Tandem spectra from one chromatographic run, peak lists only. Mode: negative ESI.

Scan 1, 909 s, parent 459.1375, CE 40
over 15%: 214.915 / 270.923 / 302.268 / 302.309 / 423.114 / 459.140. up to 15%: 454.158.

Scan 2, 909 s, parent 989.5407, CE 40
over 15%: 501.093 / 745.321. up to 15%: 100.035 / 172.106 / 727.312.

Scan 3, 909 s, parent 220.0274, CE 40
over 15%: 220.027. up to 15%: 86.011 / 88.006 / 89.003 / 101.972 / 117.929 / 143.925 / 202.850 / 217.843.

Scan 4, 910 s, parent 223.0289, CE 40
over 15%: 74.991 / 223.029. up to 15%: 89.003 / 99.926 / 111.009 / 149.011 / 177.903 / 199.852.

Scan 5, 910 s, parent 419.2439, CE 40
over 15%: 175.023 / 283.265 / 302.297. up to 15%: 133.111 / 225.739 / 282.130.

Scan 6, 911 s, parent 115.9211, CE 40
over 15%: 99.926 / 115.921. up to 15%: 100.926.

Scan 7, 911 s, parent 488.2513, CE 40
over 15%: 130.018 / 131.014 / 304.825 / 357.228 / 444.246 / 488.250. up to 15%: 149.141.

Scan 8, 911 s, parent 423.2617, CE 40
over 15%: 59.014 / 172.969 / 302.267 / 302.306 / 333.076 / 339.267.

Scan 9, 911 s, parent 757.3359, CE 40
over 15%: 59.933 / 67.098 / 115.921 / 130.944 / 131.826 / 207.974 / 302.305 / 433.317.

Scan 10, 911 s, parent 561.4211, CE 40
over 15%: 142.925 / 161.860 / 196.015 / 229.751 / 302.278 / 442.871 / 550.018 / 561.420.

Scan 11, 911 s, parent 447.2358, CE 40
over 15%: 447.239. up to 15%: 73.430 / 102.833 / 110.272 / 132.365 / 153.871 / 301.104 / 312.544 / 387.561.

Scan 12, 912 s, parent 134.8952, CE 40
over 15%: 134.895. up to 15%: 99.926 / 117.920 / 120.978 / 129.910.

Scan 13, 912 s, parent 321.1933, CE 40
over 15%: 76.970 / 303.183 / 321.193. up to 15%: 74.991 / 94.981 / 96.961 / 142.926 / 150.989 / 287.151 / 302.292 / 305.161.

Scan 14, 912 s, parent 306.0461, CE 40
over 15%: 130.018 / 153.085 / 174.025 / 175.021 / 202.887 / 284.166 / 288.037 / 290.982 / 302.276 / 302.311.

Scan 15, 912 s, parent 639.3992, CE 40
over 15%: 363.149 / 395.176 / 639.397. up to 15%: 203.888 / 393.774 / 553.045 / 588.150.

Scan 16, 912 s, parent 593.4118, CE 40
over 15%: 69.070 / 114.091 / 169.006 / 182.996 / 188.886 / 376.793 / 461.698 / 552.520.

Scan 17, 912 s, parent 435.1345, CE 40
over 15%: 78.959 / 99.061 / 302.285 / 435.134.

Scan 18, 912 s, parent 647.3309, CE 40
over 15%: 302.292 / 366.854 / 398.435 / 504.935 / 647.332.

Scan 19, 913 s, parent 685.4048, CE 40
over 15%: 363.150 / 381.160 / 625.383. up to 15%: 172.946 / 210.956 / 365.129 / 381.103 / 423.116 / 441.127 / 459.141 / 625.276.

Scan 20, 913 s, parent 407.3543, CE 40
over 15%: 50.751 / 407.352. up to 15%: 67.473 / 68.442 / 114.573 / 150.935.

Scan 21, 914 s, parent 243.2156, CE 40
over 15%: 142.925 / 243.216. up to 15%: 80.976 / 89.043 / 140.931 / 141.929 / 199.852 / 227.184.

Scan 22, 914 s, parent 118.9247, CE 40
over 15%: 118.925. up to 15%: 75.950 / 99.926 / 101.924.

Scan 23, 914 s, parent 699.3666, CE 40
over 15%: 302.307 / 395.176 / 423.116 / 455.142 / 473.150 / 639.392 / 699.369. up to 15%: 51.054 / 173.140 / 298.142.

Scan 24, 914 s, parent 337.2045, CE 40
over 15%: 283.265 / 305.184 / 337.208. up to 15%: 51.946 / 58.925 / 108.997 / 130.929 / 142.925 / 177.046 / 195.894 / 289.152 / 323.261.

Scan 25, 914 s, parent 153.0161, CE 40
over 15%: 133.010 / 153.016. up to 15%: 78.959 / 101.135 / 120.897 / 134.009.

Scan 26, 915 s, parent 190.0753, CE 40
over 15%: 58.995 / 59.014 / 75.709.

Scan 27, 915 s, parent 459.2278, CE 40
over 15%: 59.014 / 117.835 / 174.193 / 214.915 / 283.265 / 302.296 / 459.230.

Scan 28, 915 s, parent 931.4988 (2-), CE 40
over 15%: 129.909 / 381.157 / 931.502 / 1245.001 / 1409.674. up to 15%: 290.089 / 309.016 / 467.689 / 493.993 / 542.139 / 1433.447.

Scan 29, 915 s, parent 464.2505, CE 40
over 15%: 78.959 / 104.888 / 254.262 / 266.907 / 302.271 / 302.312 / 398.164.

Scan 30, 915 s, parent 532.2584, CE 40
over 15%: 70.097 / 96.917 / 159.814 / 375.689.

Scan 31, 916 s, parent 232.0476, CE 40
over 15%: 59.014 / 142.926 / 143.926 / 232.047. up to 15%: 77.018 / 162.920.

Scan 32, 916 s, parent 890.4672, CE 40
over 15%: 78.959 / 99.926 / 115.921 / 179.893 / 196.896 / 283.264 / 302.279 / 423.333 / 543.254 / 605.925 / 637.155 / 788.988 / 890.463.

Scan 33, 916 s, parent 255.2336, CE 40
over 15%: 255.234. up to 15%: 116.929.

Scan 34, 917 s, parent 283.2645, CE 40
over 15%: 283.265. up to 15%: 283.177 / 283.186 / 283.323 / 283.338.

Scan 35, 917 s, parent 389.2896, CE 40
over 15%: 105.018 / 145.030 / 283.266 / 302.286 / 345.141. up to 15%: 116.929 / 144.033 / 147.152 / 274.143.

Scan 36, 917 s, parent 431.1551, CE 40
over 15%: 116.929 / 142.926 / 160.936 / 283.264 / 343.141 / 387.148 / 431.153. up to 15%: 77.045 / 99.926 / 111.925 / 147.026 / 237.191 / 395.091 / 414.085.

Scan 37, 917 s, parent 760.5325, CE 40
over 15%: 78.959 / 88.071 / 99.123 / 283.244 / 302.274 / 302.315 / 327.233 / 347.707.

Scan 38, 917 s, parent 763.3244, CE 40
over 15%: 274.882 / 302.273 / 302.312 / 501.098 / 519.102. up to 15%: 487.863 / 643.977.

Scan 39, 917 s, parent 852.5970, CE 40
over 15%: 148.943 / 276.238 / 308.032 / 443.058 / 524.423 / 608.373 / 852.593.

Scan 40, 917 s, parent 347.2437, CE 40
over 15%: 54.508 / 59.014 / 75.819 / 180.653 / 227.199 / 292.295.

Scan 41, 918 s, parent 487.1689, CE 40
over 15%: 130.018 / 302.290 / 455.147 / 487.169. up to 15%: 242.949 / 473.157.

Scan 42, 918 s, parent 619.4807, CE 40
over 15%: 283.265 / 302.300. up to 15%: 223.965 / 337.105 / 511.839 / 603.373.

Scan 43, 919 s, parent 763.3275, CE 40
over 15%: 274.881 / 302.279 / 501.093 / 519.099. up to 15%: 60.923 / 114.001 / 115.923 / 539.868.

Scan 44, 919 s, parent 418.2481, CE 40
over 15%: 134.926 / 149.126 / 174.025 / 322.077.

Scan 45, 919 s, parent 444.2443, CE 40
over 15%: 444.244. up to 15%: 57.010 / 63.934 / 88.120 / 116.929 / 172.036 / 302.295 / 342.843 / 366.356.

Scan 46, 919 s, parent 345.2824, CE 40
over 15%: 52.927 / 72.044 / 142.925 / 179.902.

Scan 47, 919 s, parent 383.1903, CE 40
over 15%: 99.926 / 115.921 / 116.929 / 383.191. up to 15%: 59.014 / 100.934 / 302.280.

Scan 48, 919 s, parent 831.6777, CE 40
over 15%: 283.265.

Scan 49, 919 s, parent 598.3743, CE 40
over 15%: 78.959 / 114.857 / 122.002 / 209.139 / 252.273 / 302.284 / 437.265 / 549.188.

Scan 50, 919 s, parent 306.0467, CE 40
over 15%: 95.070 / 174.025 / 175.020 / 288.035 / 289.070 / 302.272 / 302.314 / 306.044.

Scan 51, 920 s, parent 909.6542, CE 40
over 15%: 283.265 / 363.149 / 381.160 / 625.382. up to 15%: 111.139 / 122.044 / 210.954 / 365.129 / 424.140 / 532.273 / 726.486.

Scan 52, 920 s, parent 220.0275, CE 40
over 15%: 220.027. up to 15%: 69.004 / 88.007 / 89.002 / 91.118 / 117.929 / 143.925.

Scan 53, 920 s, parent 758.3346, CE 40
over 15%: 115.921 / 116.921 / 130.945 / 164.119 / 187.047 / 302.274 / 302.314.

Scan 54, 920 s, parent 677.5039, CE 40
over 15%: 283.265. up to 15%: 129.924 / 274.858 / 302.292.

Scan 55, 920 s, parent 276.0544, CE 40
over 15%: 130.018 / 131.014 / 144.033 / 145.030 / 276.053.

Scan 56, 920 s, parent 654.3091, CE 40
over 15%: 115.921 / 130.945. up to 15%: 410.192 / 621.022 / 646.369.

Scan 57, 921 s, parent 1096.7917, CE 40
over 15%: 78.959 / 283.264 / 302.293 / 327.233 / 790.543. up to 15%: 129.909 / 196.074 / 251.280 / 311.385 / 538.665 / 662.678 / 911.151.

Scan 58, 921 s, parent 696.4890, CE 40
over 15%: 79.907 / 115.921 / 130.945 / 140.981 / 209.995 / 302.304 / 356.063 / 491.967.

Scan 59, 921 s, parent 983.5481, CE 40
over 15%: 76.863 / 100.987 / 115.921 / 129.402 / 698.600.

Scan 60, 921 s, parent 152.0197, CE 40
over 15%: 132.013 / 133.010. up to 15%: 78.601 / 94.641 / 129.723 / 152.019.

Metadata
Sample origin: Mus musculus
Acquired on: Thermo Q Exactive HF hybrid Orbitrap
Preparation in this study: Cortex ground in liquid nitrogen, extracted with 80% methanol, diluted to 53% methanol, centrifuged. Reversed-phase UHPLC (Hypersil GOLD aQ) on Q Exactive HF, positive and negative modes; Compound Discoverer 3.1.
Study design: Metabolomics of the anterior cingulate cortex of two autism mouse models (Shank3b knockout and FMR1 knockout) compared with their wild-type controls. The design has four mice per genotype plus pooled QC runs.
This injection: genotype: Shank3b knockout; material: anterior cingulate cortex; treatment: KO; chromatography: Reversed phase; Thermo Hypersil GOLD aQ (100 x 2.1mm,1.9um)
Data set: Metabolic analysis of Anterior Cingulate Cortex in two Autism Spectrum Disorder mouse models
